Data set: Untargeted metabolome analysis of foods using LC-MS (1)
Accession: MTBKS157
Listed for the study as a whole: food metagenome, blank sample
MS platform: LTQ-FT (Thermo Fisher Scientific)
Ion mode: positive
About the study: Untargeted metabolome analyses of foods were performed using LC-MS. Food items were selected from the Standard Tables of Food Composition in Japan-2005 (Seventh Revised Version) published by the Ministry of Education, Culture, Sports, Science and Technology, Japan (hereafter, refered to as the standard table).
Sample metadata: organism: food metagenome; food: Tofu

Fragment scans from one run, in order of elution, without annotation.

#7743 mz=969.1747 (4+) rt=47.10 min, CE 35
m/z,Int.
918.8864,0.21
923.0541,0.45
923.7029,0.41
945.0315,0.24
951.7154,0.18
1192.6339,0.18
1201.5109,1.00
1202.5187,0.43
1259.5457,0.31
1260.5612,0.17

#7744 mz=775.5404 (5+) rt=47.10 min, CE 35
m/z,Int.
755.9324,0.05
902.2801,0.05
926.9658,0.15
929.8564,0.03
932.6689,0.04
936.7089,0.37
937.6772,0.04
941.2021,0.10
944.7272,1.00
951.7065,0.36

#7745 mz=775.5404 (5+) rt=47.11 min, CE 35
m/z,Int.
927.4951,0.12
937.1629,0.38
941.3372,0.05
944.5068,0.10
945.1660,1.00
951.6972,0.11
952.3686,0.21
1990.7789,0.08
1996.3087,0.07
1999.3654,0.10

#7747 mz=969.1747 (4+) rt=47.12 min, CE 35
m/z,Int.
916.3771,0.21
919.0386,0.26
923.5764,1.00
945.3724,0.31
958.5392,0.24
1139.9482,0.20
1192.7532,0.20
1201.6239,0.59
1202.2451,0.93
1260.0177,0.55

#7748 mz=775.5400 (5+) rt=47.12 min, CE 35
m/z,Int.
766.9316,0.04
927.4212,0.08
937.1630,0.38
938.1045,0.05
940.8742,0.05
941.7206,0.04
945.2437,1.00
952.1014,0.26
953.0891,0.04
1999.6544,0.05

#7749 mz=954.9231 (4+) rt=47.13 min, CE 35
m/z,Int.
909.0286,1.00
930.2890,0.28
940.1675,0.51
1186.5575,0.18
1191.8865,0.24
1192.6842,0.18
1201.0756,0.61
1201.8062,0.97
1240.1041,0.28
1240.7821,0.30

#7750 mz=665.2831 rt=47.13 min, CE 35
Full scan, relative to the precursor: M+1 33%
m/z,Int.
615.2969,0.19
633.1884,0.10
647.2449,1.00

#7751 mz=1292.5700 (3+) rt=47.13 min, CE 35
m/z,Int.
1224.3549,0.18
1225.0226,0.08
1229.8376,0.09
1230.4702,1.00
1248.5146,0.05
1265.9559,0.08
1271.2261,0.06
1272.2391,0.08
1275.1514,0.06
1277.3833,0.07

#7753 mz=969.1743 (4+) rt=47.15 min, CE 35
m/z,Int.
916.4473,0.12
923.5107,0.60
945.2068,0.18
951.2925,0.14
958.5413,0.19
1192.6079,0.20
1201.9048,1.00
1203.1215,0.12
1259.5759,0.15
1260.3463,0.29

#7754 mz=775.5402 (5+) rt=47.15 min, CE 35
m/z,Int.
927.2363,0.08
928.1125,0.05
937.0989,0.32
937.8702,0.09
941.3934,0.04
942.1055,0.07
944.5856,0.12
945.2418,1.00
951.5196,0.04
952.2859,0.27

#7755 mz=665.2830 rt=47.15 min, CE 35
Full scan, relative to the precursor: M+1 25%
m/z,Int.
319.3267,0.08
510.1392,0.13
550.3111,0.06
604.1907,0.06
615.2226,0.66
620.4916,0.14
629.5527,0.13
633.2137,0.21
645.2015,0.09
647.3571,1.00

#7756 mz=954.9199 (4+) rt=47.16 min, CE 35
m/z,Int.
902.0550,0.16
909.0714,0.74
930.5887,0.37
940.0584,0.45
1139.3605,0.24
1192.1257,0.19
1201.3198,1.00
1202.1178,0.31
1240.1279,0.25
1240.9246,0.26

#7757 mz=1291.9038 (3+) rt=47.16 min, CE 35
m/z,Int.
1139.3093,0.05
1201.6857,0.07
1218.4556,0.05
1224.6116,0.17
1230.4104,1.00
1270.7566,0.05
1271.7242,0.08
1272.7290,0.05
1277.6045,0.04
1966.1798,0.05

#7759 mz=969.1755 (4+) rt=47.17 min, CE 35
m/z,Int.
916.5579,0.20
919.1100,0.30
923.6131,1.00
945.3803,0.38
958.6891,0.32
1139.7402,0.18
1192.7015,0.22
1201.5975,0.67
1202.2222,0.82
1259.8496,0.54

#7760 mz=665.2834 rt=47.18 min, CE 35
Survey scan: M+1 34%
m/z,Int.
614.8252,0.05
615.4337,0.10
632.0870,0.01
633.2308,0.04
646.7061,0.17
647.3497,1.00

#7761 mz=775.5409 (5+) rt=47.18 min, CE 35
m/z,Int.
750.1572,0.04
927.3904,0.10
937.1966,0.33
938.2986,0.06
940.8738,0.05
941.6349,0.07
945.1387,1.00
946.0474,0.09
952.1521,0.20
1943.5026,0.05

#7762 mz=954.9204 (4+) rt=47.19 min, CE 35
m/z,Int.
909.0104,0.63
922.9621,0.12
930.4764,0.21
940.0291,0.43
1192.4663,0.16
1200.9500,0.26
1201.7002,1.00
1230.6097,0.13
1240.5125,0.19
1990.4911,0.31

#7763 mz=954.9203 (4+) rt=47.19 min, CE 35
m/z,Int.
901.7109,0.19
909.0315,0.96
930.4335,0.53
939.5312,0.25
940.2024,0.41
1192.2197,0.21
1201.3380,1.00
1202.0791,0.59
1240.3994,0.24
1998.2693,0.18

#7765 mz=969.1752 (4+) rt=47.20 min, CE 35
m/z,Int.
919.4023,0.36
923.9639,0.99
937.7756,0.18
945.6862,0.29
951.3396,0.20
958.9424,0.30
1192.9491,0.20
1202.1539,1.00
1202.8270,0.59
1260.2888,0.55

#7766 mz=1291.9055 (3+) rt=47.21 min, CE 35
m/z,Int.
1186.5137,0.05
1201.2690,0.08
1224.1420,0.11
1224.8180,0.17
1229.7417,0.07
1230.4717,1.00
1253.8507,0.05
1270.7220,0.09
1271.5085,0.07
1277.7198,0.06

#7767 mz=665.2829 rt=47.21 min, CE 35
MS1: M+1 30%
m/z,Int.
380.3232,0.14
443.1855,0.04
511.2015,0.08
512.1992,0.05
588.0065,0.06
616.4471,0.33
634.3130,0.08
647.1722,0.07
648.2335,1.00
649.3646,0.05

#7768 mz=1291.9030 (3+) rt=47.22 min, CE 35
m/z,Int.
1195.7216,0.06
1201.3801,0.11
1224.3821,0.18
1225.2018,0.09
1229.9802,0.22
1230.7124,1.00
1266.6191,0.07
1271.6700,0.08
1274.8391,0.06
1277.5072,0.08

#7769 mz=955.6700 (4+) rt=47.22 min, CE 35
m/z,Int.
901.9357,0.20
908.4765,0.16
909.1194,0.87
930.6389,0.36
937.7149,0.16
939.9454,0.39
1191.9175,0.22
1201.2852,1.00
1202.1194,0.58
1240.3051,0.40

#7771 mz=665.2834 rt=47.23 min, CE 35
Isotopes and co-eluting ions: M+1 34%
m/z,Int.
615.3403,0.06
616.3414,0.12
634.2678,0.02
647.3842,0.21
648.3267,1.00

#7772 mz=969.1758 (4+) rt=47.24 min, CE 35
m/z,Int.
919.3640,0.22
923.8729,0.79
945.7093,0.34
958.8179,0.24
1140.4570,0.19
1192.9299,0.24
1201.8485,0.30
1202.5822,1.00
1260.5140,0.40
1269.7056,0.21

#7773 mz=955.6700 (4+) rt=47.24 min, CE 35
m/z,Int.
908.5661,0.23
909.2364,0.57
930.1394,0.17
930.8847,0.19
939.5090,0.29
940.2299,0.19
1192.3184,0.19
1201.5950,1.00
1240.0044,0.15
1240.8405,0.18

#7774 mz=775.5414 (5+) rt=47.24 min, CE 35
m/z,Int.
761.3242,0.04
927.3677,0.10
937.1055,0.25
937.8374,0.12
940.7996,0.04
941.7559,0.06
944.7705,0.06
945.4235,1.00
947.7328,0.04
952.4293,0.25

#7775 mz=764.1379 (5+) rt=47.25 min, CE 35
m/z,Int.
744.6230,0.05
755.2337,0.04
894.4990,0.03
912.9346,0.13
915.9261,0.03
922.7849,0.28
927.1609,0.07
930.6042,1.00
937.6695,0.24
1979.6912,0.05

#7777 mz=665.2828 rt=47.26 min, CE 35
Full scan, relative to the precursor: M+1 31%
m/z,Int.
439.3873,0.05
501.2229,0.12
511.4724,0.07
559.6779,0.06
616.1509,0.44
630.6028,0.09
633.1768,0.18
645.5429,0.17
647.2717,0.73
648.2119,1.00

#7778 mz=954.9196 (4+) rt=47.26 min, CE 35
m/z,Int.
908.9007,1.00
929.8986,0.19
930.6536,0.39
939.8771,0.51
1139.5548,0.31
1192.0952,0.23
1195.5034,0.19
1201.0854,0.90
1201.7449,0.75
1240.6453,0.40

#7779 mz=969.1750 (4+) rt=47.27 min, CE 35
m/z,Int.
916.8907,0.14
919.2795,0.18
923.8708,0.64
945.9253,0.14
951.5716,0.14
959.0034,0.22
1140.2773,0.19
1192.9761,0.17
1202.5454,1.00
1260.2490,0.33

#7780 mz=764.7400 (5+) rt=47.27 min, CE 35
m/z,Int.
738.5035,0.03
744.8057,0.04
912.4908,0.03
913.2378,0.07
918.1957,0.03
922.7064,0.26
927.1236,0.08
930.7200,1.00
937.8064,0.21
1957.0299,0.04

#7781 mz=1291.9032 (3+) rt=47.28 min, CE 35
m/z,Int.
1201.0822,0.08
1224.4714,0.26
1229.6350,0.11
1230.4080,1.00
1270.1702,0.16
1271.0869,0.12
1272.1189,0.09
1274.5508,0.07
1992.4958,0.11
1998.1400,0.22

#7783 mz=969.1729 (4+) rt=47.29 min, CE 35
m/z,Int.
918.6398,0.29
923.1347,1.00
944.9451,0.31
946.3393,0.23
958.0950,0.23
1192.0436,0.29
1201.0469,0.78
1201.6826,0.84
1259.1276,0.26
1259.7922,0.21

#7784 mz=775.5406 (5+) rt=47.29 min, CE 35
m/z,Int.
749.8829,0.04
760.7522,0.03
927.2034,0.10
936.9374,0.28
940.4815,0.06
941.5158,0.07
944.8619,1.00
951.9296,0.22
1962.0702,0.05
1980.6931,0.04

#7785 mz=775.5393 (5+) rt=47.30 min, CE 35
m/z,Int.
749.7806,0.03
760.9456,0.03
926.8130,0.04
927.4753,0.06
937.0352,0.36
940.4238,0.04
941.2106,0.05
944.9730,1.00
951.9902,0.28
1995.1580,0.03

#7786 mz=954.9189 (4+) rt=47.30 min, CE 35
m/z,Int.
908.8280,0.94
930.2130,0.22
930.9154,0.17
940.0840,0.27
1139.5396,0.17
1191.8368,0.17
1201.3210,1.00
1202.0278,0.20
1240.0078,0.24
1240.7974,0.21

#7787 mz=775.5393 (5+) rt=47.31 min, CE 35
m/z,Int.
750.0678,0.05
767.0074,0.03
927.4117,0.11
928.2702,0.03
937.4212,0.41
940.9731,0.03
941.8103,0.06
945.3623,1.00
951.6641,0.04
952.3954,0.22

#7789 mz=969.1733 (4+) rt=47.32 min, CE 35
m/z,Int.
916.1100,0.16
918.7649,0.16
923.1031,0.76
939.7017,0.15
944.9092,0.27
957.9206,0.16
1139.4503,0.19
1191.7876,0.19
1201.4259,1.00
1259.5175,0.41

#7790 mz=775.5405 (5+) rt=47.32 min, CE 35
m/z,Int.
749.7397,0.05
761.0332,0.05
894.4978,0.04
927.4114,0.12
937.0079,0.41
940.3203,0.04
941.0170,0.06
941.6555,0.05
944.9639,1.00
951.9534,0.28

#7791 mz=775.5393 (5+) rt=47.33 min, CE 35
m/z,Int.
749.8547,0.07
756.0251,0.05
901.6230,0.04
927.4108,0.12
936.9778,0.50
940.5159,0.05
941.5086,0.08
944.3976,0.10
945.0556,1.00
952.0376,0.28

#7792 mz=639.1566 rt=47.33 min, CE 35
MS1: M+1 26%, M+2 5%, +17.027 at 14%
m/z,Int.
305.3405,0.36
343.2231,0.42
476.7812,0.24
481.8195,0.55
492.5378,0.34
549.4241,0.27
558.4891,0.33
594.6068,0.27
597.1219,0.29
621.5618,1.00

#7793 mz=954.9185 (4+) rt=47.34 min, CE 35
m/z,Int.
908.8953,0.89
930.3832,0.35
939.8305,0.50
943.7934,0.14
1192.0096,0.18
1200.8724,0.18
1201.5500,1.00
1240.2455,0.23
1240.8730,0.13
1249.7758,0.13

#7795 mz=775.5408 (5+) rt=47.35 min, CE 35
m/z,Int.
733.2157,0.03
749.8345,0.03
756.1441,0.04
760.8765,0.04
927.1975,0.09
936.9684,0.32
940.5667,0.04
941.4756,0.07
944.9106,1.00
951.9941,0.24

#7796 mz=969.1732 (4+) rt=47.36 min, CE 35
m/z,Int.
918.5106,0.23
923.1343,1.00
944.5838,0.23
953.3649,0.17
958.1899,0.19
1139.1536,0.19
1191.9067,0.24
1201.1439,0.79
1201.8135,0.50
1259.2694,0.34

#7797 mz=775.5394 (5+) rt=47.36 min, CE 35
m/z,Int.
756.0942,0.04
766.7883,0.04
927.3193,0.13
930.1133,0.03
937.0383,0.36
940.2351,0.04
941.1767,0.05
941.8081,0.03
944.9761,1.00
952.1018,0.26

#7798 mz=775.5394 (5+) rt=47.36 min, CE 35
m/z,Int.
749.6667,0.05
766.7156,0.03
927.0823,0.10
929.9957,0.04
936.8701,0.36
937.7706,0.05
940.4517,0.07
941.4163,0.07
944.8525,1.00
951.8486,0.34

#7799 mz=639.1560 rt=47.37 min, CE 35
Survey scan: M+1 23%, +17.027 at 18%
m/z,Int.
359.2088,0.33
398.2007,0.48
404.7372,0.34
432.4245,0.43
441.0475,0.36
503.3401,0.59
556.7239,0.74
585.6111,0.34
620.5790,0.34
629.1760,1.00

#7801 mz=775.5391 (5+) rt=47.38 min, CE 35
m/z,Int.
760.9513,0.06
927.1987,0.16
936.8764,0.35
937.8584,0.05
940.3518,0.10
941.2929,0.07
944.8309,1.00
951.7725,0.30
1959.4130,0.06
1999.2356,0.15

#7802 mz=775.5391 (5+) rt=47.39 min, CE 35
m/z,Int.
760.9085,0.04
927.2222,0.11
927.9086,0.04
936.7415,0.14
937.3644,0.22
945.0816,1.00
951.3513,0.04
952.1451,0.15
952.7773,0.04
1994.6263,0.06

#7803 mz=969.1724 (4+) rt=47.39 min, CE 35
m/z,Int.
916.1636,0.19
918.6974,0.23
922.8594,0.22
923.4946,0.72
945.0635,0.28
958.3867,0.31
1192.0271,0.23
1201.1538,0.67
1201.9259,1.00
1259.9409,0.37

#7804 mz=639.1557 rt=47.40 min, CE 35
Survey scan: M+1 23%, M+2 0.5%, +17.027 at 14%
m/z,Int.
181.0922,0.23
207.1891,0.33
514.3299,0.24
561.8717,0.20
570.2404,0.22
597.2603,0.33
603.3464,0.21
607.3093,0.19
620.1639,0.16
621.1694,1.00

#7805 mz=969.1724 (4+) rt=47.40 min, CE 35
m/z,Int.
918.5797,0.14
923.0328,0.56
944.9939,0.16
946.2802,0.13
957.9426,0.12
1138.8821,0.11
1191.6825,0.18
1201.3059,1.00
1253.4690,0.12
1259.2856,0.38

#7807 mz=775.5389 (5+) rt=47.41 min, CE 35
m/z,Int.
749.6760,0.05
894.4979,0.04
902.2861,0.04
916.5673,0.04
927.1273,0.14
936.8027,0.35
940.4160,0.06
941.3210,0.08
944.8564,1.00
951.8442,0.20

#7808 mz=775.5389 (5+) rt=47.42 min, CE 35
m/z,Int.
749.7875,0.04
927.1599,0.10
936.8278,0.20
937.5178,0.15
940.6123,0.05
941.6816,0.06
945.0880,1.00
951.8845,0.17
952.6602,0.06
1940.3268,0.04

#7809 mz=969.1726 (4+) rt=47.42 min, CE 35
m/z,Int.
918.8303,0.22
923.4544,1.00
940.0369,0.16
944.9429,0.30
947.0320,0.17
958.1826,0.17
1192.2356,0.17
1201.3215,0.78
1202.3176,0.58
1259.4199,0.35

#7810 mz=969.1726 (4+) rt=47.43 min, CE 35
m/z,Int.
918.6012,0.21
922.9601,0.70
944.9124,0.25
953.1372,0.19
1139.3655,0.14
1186.5259,0.13
1191.9429,0.24
1195.5836,0.17
1201.3267,1.00
1259.3413,0.46

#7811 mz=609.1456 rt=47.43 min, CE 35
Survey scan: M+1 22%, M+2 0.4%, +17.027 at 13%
m/z,Int.
176.8239,0.04
180.9646,0.03
397.2724,0.03
410.9581,0.09
414.8904,0.05
436.3010,0.07
452.1761,0.19
573.3056,0.19
590.2755,0.06
591.3292,1.00

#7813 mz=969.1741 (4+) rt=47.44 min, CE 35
m/z,Int.
918.7641,0.17
923.0270,0.44
923.6780,0.24
944.9712,0.22
946.4221,0.15
951.1710,0.11
958.3179,0.12
1192.5394,0.16
1201.5323,1.00
1259.5317,0.22

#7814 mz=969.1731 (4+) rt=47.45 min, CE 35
m/z,Int.
918.8395,0.27
923.3605,1.00
958.1553,0.25
1139.2197,0.24
1191.8920,0.24
1201.1233,0.80
1201.7728,0.78
1202.4900,0.24
1253.5553,0.25
1259.6582,0.41

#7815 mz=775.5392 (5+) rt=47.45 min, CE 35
m/z,Int.
750.2480,0.04
756.1340,0.05
766.8477,0.06
927.0280,0.08
927.7576,0.08
937.0168,0.30
937.7659,0.08
941.6882,0.08
945.0357,1.00
952.1660,0.22

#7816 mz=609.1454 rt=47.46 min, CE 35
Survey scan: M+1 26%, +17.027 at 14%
m/z,Int.
180.9384,0.07
393.0735,0.12
414.7798,0.12
436.2669,0.06
452.2281,0.12
453.9787,0.09
573.3270,0.23
588.3572,0.07
590.6462,0.33
591.3045,1.00

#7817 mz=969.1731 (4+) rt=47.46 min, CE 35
m/z,Int.
918.5007,0.24
923.3514,0.90
945.1091,0.24
950.6951,0.19
958.2178,0.17
1192.0894,0.18
1201.1449,0.54
1201.9611,1.00
1259.4558,0.22
1260.2864,0.23

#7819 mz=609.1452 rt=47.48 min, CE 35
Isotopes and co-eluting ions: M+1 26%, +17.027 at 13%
m/z,Int.
177.0792,0.10
415.0148,0.06
452.0405,0.09
479.0192,0.05
549.1269,0.05
573.1590,0.23
577.1945,0.08
590.0740,0.09
591.0621,1.00
592.5709,0.05

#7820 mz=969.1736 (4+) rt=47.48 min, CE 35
m/z,Int.
918.6661,0.16
923.2441,0.60
937.2761,0.11
944.8538,0.21
1139.2925,0.15
1192.5022,0.12
1195.3713,0.12
1201.5811,1.00
1253.6792,0.13
1259.3733,0.23

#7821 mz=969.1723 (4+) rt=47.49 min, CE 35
m/z,Int.
923.1736,0.74
923.8275,0.19
945.0210,0.21
951.6209,0.18
958.3506,0.18
1139.4795,0.20
1192.3529,0.23
1201.3247,1.00
1202.1656,0.37
1259.4576,0.34

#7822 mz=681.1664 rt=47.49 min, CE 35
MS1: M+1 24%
m/z,Int.
271.0721,0.16
433.1620,0.02
519.1677,1.00
540.2269,0.01
645.3724,0.01
663.3107,0.02

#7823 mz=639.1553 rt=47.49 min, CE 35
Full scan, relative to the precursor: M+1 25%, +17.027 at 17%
m/z,Int.
206.9149,0.34
271.9740,0.25
394.3975,0.28
398.3048,0.15
415.3453,0.38
591.1865,0.19
621.9745,1.00

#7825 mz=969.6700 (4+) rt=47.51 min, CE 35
m/z,Int.
922.7503,0.41
923.4744,0.93
950.9980,0.30
958.4555,0.37
1139.3521,0.36
1192.0535,0.34
1201.0914,0.86
1201.9187,1.00
1259.8481,0.32
1824.8021,0.26

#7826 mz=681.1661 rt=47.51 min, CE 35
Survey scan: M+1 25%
m/z,Int.
271.0757,0.12
433.1039,0.01
519.0894,1.00
540.4152,0.02
645.2274,0.01
663.1970,0.02

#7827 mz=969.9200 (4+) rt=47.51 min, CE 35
m/z,Int.
923.0374,0.55
923.6558,0.40
945.1389,0.16
946.5684,0.16
958.3083,0.19
1191.9458,0.16
1201.0626,0.43
1201.9097,1.00
1260.0598,0.25
1983.3771,0.68

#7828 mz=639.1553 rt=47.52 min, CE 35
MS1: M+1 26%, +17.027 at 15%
m/z,Int.
303.1988,0.46
313.1769,0.59
441.5401,0.70
535.5157,0.71
563.6161,0.55
596.3160,0.85
598.5795,0.47
603.6461,1.00
606.6786,0.67
622.1932,0.89

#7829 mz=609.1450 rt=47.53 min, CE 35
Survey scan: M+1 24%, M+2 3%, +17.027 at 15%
m/z,Int.
452.4128,0.08
463.3641,0.13
464.3335,0.09
468.2812,0.07
469.5711,0.14
481.3741,0.10
573.4932,0.20
591.4196,1.00
592.3452,0.42
601.2250,0.09

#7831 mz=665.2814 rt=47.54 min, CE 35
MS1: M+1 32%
m/z,Int.
319.2809,0.01
337.1574,0.02
615.2632,0.19
629.1253,0.05
633.1828,0.11
647.1716,1.00

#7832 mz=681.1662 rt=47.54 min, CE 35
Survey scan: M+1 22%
m/z,Int.
271.1408,0.12
433.0573,0.02
519.1747,1.00
540.3639,0.02
645.2324,0.02
663.1711,0.02

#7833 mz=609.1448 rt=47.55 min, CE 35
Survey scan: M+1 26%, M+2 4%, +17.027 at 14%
m/z,Int.
309.2802,0.06
406.2922,0.06
463.2664,0.09
469.4051,0.08
481.3428,0.17
497.4883,0.06
573.2866,0.16
574.2560,0.08
591.2200,1.00
592.1723,0.45

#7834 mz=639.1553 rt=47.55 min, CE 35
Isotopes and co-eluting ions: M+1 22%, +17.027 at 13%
m/z,Int.
415.3793,0.27
423.3974,0.24
488.1458,0.27
535.6650,0.34
547.4123,0.29
585.8013,0.44
591.2811,0.29
595.3598,0.24
596.4028,1.00
603.4659,0.28

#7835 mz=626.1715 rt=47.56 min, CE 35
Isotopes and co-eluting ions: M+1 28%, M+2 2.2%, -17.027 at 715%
m/z,Int.
467.7404,0.42
481.7157,0.34
535.4613,0.43
537.5759,0.38
538.3967,0.49
590.4719,0.51
593.6676,0.49
607.4863,0.59
608.3798,0.92
611.9188,1.00

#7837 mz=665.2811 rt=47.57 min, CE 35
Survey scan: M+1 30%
m/z,Int.
337.2451,0.01
615.2149,0.17
629.2758,0.04
633.1437,0.12
647.1723,1.00

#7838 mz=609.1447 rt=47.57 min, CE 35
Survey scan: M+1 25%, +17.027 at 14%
m/z,Int.
315.2903,0.10
452.1156,0.11
481.2542,0.45
516.4653,0.14
550.5120,0.16
554.9297,0.13
573.2141,0.13
574.2443,0.10
591.2441,1.00
592.2419,0.61

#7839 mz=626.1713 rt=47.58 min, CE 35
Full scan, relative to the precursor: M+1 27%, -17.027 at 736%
m/z,Int.
351.4299,0.32
358.2220,0.29
459.4791,0.53
496.3109,0.29
497.3583,0.25
549.6223,0.90
560.2080,1.00
576.2313,0.47
605.4760,0.32
607.3686,0.46

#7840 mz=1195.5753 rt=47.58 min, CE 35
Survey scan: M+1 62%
m/z,Int.
657.8223,0.14
776.4746,0.32
785.0571,0.19
860.5131,0.26
1001.6157,0.28
1008.1462,0.13
1016.4971,0.44
1043.0663,0.41
1131.8431,0.21
1177.5521,1.00

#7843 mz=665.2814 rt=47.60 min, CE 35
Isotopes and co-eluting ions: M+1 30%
m/z,Int.
301.1175,0.01
337.1505,0.02
615.2601,0.18
629.1257,0.03
633.1661,0.12
647.1772,1.00

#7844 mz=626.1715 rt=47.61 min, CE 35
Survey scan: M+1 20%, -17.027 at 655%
m/z,Int.
320.0381,0.42
329.8742,0.43
516.4950,0.53
539.3691,0.48
542.9155,0.63
571.5877,0.52
576.1068,0.48
594.1784,0.78
607.8261,0.96
614.5643,1.00

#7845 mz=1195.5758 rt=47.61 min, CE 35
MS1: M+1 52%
m/z,Int.
740.4081,0.44
769.1205,0.33
1021.5692,0.86
1028.4811,0.59
1045.5050,0.73
1046.3513,1.00
1063.6088,0.67
1176.9629,0.94
1177.8324,0.39
1178.4805,0.37

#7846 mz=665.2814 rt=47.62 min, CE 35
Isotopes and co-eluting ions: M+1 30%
m/z,Int.
319.1171,0.01
337.1226,0.02
615.3818,0.05
616.2460,0.19
630.1303,0.03
633.4113,0.03
634.2645,0.12
647.4169,0.18
648.2632,1.00

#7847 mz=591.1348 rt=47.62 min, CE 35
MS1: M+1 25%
m/z,Int.
177.0792,1.00
180.9897,0.57
285.2391,0.05
392.9462,0.11
397.1413,0.08
513.1729,0.04
520.9222,0.04
531.2092,0.06
572.4753,0.07
573.1735,0.05

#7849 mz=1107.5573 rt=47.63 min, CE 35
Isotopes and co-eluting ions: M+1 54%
m/z,Int.
693.4855,0.10
842.8008,0.16
911.5701,0.18
950.6143,0.18
955.1868,0.82
983.1001,0.16
995.2712,0.14
1040.0234,0.21
1081.5730,1.00
1093.6591,0.16

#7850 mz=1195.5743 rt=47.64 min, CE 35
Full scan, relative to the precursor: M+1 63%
m/z,Int.
860.0135,0.42
978.7009,0.24
1028.2015,0.90
1045.3230,0.97
1045.9901,0.34
1047.3484,0.48
1063.4019,1.00
1064.6443,0.56
1160.0819,0.27
1177.3715,0.64

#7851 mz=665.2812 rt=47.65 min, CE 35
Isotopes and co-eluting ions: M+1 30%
m/z,Int.
615.4341,0.04
616.3286,0.19
629.5569,0.02
630.3412,0.02
633.4624,0.04
634.2511,0.11
647.3953,0.22
648.2256,1.00

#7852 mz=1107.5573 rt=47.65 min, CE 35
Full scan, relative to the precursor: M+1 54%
m/z,Int.
436.2755,0.14
946.2662,0.20
955.8950,1.00
966.3918,0.36
970.1672,0.61
1026.2803,0.25
1033.4879,0.12
1064.3975,0.19
1069.8557,0.58
1087.8336,0.42

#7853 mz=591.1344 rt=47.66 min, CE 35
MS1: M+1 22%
m/z,Int.
177.0850,1.00
180.9980,0.55
255.2814,0.06
285.0879,0.07
357.2296,0.04
393.2714,0.03
529.1939,0.03
531.0383,0.05
555.3257,0.04
573.2988,0.06

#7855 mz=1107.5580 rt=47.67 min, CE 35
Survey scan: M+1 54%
m/z,Int.
320.3759,1.00
718.2682,0.36
955.5829,0.69
963.9102,0.37
970.0541,0.60
970.7043,0.59
1049.4463,0.50
1062.9678,0.82
1078.5510,0.54
1088.8656,0.75

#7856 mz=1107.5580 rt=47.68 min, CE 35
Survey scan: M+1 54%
m/z,Int.
414.3965,0.12
439.1661,0.17
580.5740,0.08
597.8329,0.10
832.3616,0.08
931.1204,0.17
955.7024,0.37
976.4421,0.23
1085.5142,0.28
1094.3861,1.00

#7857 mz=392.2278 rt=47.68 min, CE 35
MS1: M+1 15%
m/z,Int.
135.0355,0.06
177.0213,0.03
195.0239,1.00
212.9515,0.04
230.0697,0.02
260.9995,0.04
280.1388,0.01
357.3238,0.02
374.2401,0.09
374.9512,0.49

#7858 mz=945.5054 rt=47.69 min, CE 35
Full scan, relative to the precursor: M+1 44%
m/z,Int.
421.3622,0.27
439.3438,0.92
457.1044,0.46
571.3157,0.14
579.1072,0.27
597.2775,0.33
615.3347,1.00
765.1102,0.19
894.1000,0.36
901.2261,0.29

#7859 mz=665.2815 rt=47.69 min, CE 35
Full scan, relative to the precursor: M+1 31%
m/z,Int.
615.2246,0.03
616.3340,0.17
630.2462,0.03
634.2217,0.12
648.1194,1.00

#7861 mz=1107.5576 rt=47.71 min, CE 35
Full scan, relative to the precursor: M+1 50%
m/z,Int.
409.8640,0.17
615.5908,0.20
636.0060,0.15
924.7667,0.59
926.5378,0.20
948.3787,0.45
956.0458,0.30
960.6184,0.35
1017.3149,1.00
1050.2639,0.21

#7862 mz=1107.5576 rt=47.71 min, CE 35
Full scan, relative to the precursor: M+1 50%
m/z,Int.
574.3196,0.21
653.4281,0.22
656.7964,0.23
956.3175,1.00
962.4487,0.36
965.8792,0.69
969.7131,0.25
973.8196,0.37
1027.2324,0.26
1086.2494,0.82

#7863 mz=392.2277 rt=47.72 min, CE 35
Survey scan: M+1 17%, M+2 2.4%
m/z,Int.
135.0949,0.07
149.0600,0.03
176.9848,0.03
194.9801,1.00
213.1131,0.03
339.1387,0.02
356.1856,0.08
356.9256,0.10
374.2135,0.08
374.9118,0.46

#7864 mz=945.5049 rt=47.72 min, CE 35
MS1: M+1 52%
m/z,Int.
421.3837,0.56
439.3729,0.85
457.3262,1.00
552.9882,0.20
571.0801,0.19
589.0388,0.15
597.0588,0.28
597.6658,0.30
615.3049,0.81
877.0415,0.19

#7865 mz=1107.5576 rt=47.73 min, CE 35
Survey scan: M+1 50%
m/z,Int.
439.3504,0.12
573.4727,0.24
698.3432,0.29
766.2369,0.28
839.5060,1.00
909.7263,0.46
924.9650,0.97
1091.5676,0.22

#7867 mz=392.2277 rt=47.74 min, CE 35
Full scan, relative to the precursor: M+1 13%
m/z,Int.
134.9617,0.07
149.0512,0.03
177.0146,0.04
194.9805,1.00
212.9420,0.05
260.9829,0.02
356.2909,0.09
356.9386,0.06
374.1823,0.09
374.9074,0.52

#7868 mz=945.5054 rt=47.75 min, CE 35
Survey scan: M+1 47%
m/z,Int.
421.3375,0.78
423.2585,0.36
439.4366,0.63
457.2661,0.64
597.3414,0.57
615.3073,1.00
633.4529,0.15
869.7592,0.14
880.2778,0.24
917.5814,0.15

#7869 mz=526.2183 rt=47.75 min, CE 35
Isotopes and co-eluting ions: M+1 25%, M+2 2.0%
m/z,Int.
353.2646,0.01
494.1498,1.00
498.2166,0.02

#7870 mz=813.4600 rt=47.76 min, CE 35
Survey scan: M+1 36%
m/z,Int.
421.4702,0.20
439.4009,0.68
457.2980,0.82
597.3748,0.35
615.3460,1.00
633.1854,0.17
651.4000,0.07
793.1021,0.13
794.2247,0.07
800.4405,0.19

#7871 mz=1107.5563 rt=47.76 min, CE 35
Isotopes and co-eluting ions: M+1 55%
m/z,Int.
887.4758,1.00

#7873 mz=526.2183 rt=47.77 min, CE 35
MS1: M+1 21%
m/z,Int.
353.2493,0.01
494.2030,1.00
498.3008,0.01

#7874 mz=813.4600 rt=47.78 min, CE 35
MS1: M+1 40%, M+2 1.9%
m/z,Int.
421.3571,0.16
439.3352,0.58
457.2662,0.58
579.5150,0.09
597.3096,0.22
615.3392,1.00
632.9024,0.15
651.1004,0.06
687.3629,0.08
793.2545,0.14

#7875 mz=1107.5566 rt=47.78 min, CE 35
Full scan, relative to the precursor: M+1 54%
m/z,Int.
398.4144,0.35
428.5148,0.36
440.0663,0.22
654.4805,0.23
708.9133,0.57
779.0192,0.50
813.1849,1.00
854.7313,0.65
929.5020,0.28
1083.0914,0.42

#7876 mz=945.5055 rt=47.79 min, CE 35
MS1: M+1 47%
m/z,Int.
439.2027,0.86
440.2029,0.70
457.2884,0.44
458.2235,0.79
616.1776,1.00
692.9082,0.39
705.4578,0.38
841.7425,0.47
892.8725,0.54
910.6911,0.33

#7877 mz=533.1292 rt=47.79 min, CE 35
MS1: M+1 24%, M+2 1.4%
m/z,Int.
285.0918,1.00
447.1479,0.31
489.1595,0.11
515.1511,0.10

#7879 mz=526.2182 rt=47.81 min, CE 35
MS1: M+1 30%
m/z,Int.
353.1714,0.02
494.1900,1.00
498.3451,0.01

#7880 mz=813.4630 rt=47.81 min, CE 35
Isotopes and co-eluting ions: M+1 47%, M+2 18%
m/z,Int.
421.4103,0.19
439.4701,1.00
457.3389,0.99
597.4811,0.56
615.0209,0.61
615.6295,0.67
787.3281,0.24
798.9930,0.32
800.0670,0.21
803.7184,0.23

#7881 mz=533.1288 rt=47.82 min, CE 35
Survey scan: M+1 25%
m/z,Int.
285.1624,1.00
447.2289,0.32
489.2315,0.10
514.4568,0.01
515.2285,0.12

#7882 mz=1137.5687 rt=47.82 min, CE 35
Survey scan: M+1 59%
m/z,Int.
659.4588,0.29
667.4559,0.28
875.0319,0.26
894.0336,0.56
970.0098,0.91
973.9287,1.00
1057.8357,0.42
1071.2495,0.38
1115.7507,0.32
1125.5769,0.56

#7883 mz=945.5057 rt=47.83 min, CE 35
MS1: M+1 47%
m/z,Int.
422.4248,0.44
439.4681,0.28
440.5134,0.25
458.1258,0.52
579.9388,0.29
615.3100,0.43
616.2241,1.00
823.2438,0.29
893.3834,0.20
910.5620,0.31

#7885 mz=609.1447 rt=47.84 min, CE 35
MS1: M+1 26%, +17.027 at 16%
m/z,Int.
297.1514,0.15
377.9614,0.09
380.9621,0.18
386.9691,0.08
441.1562,0.08
447.5409,0.07
564.4510,0.09
581.2600,0.07
590.4992,0.30
591.2896,1.00
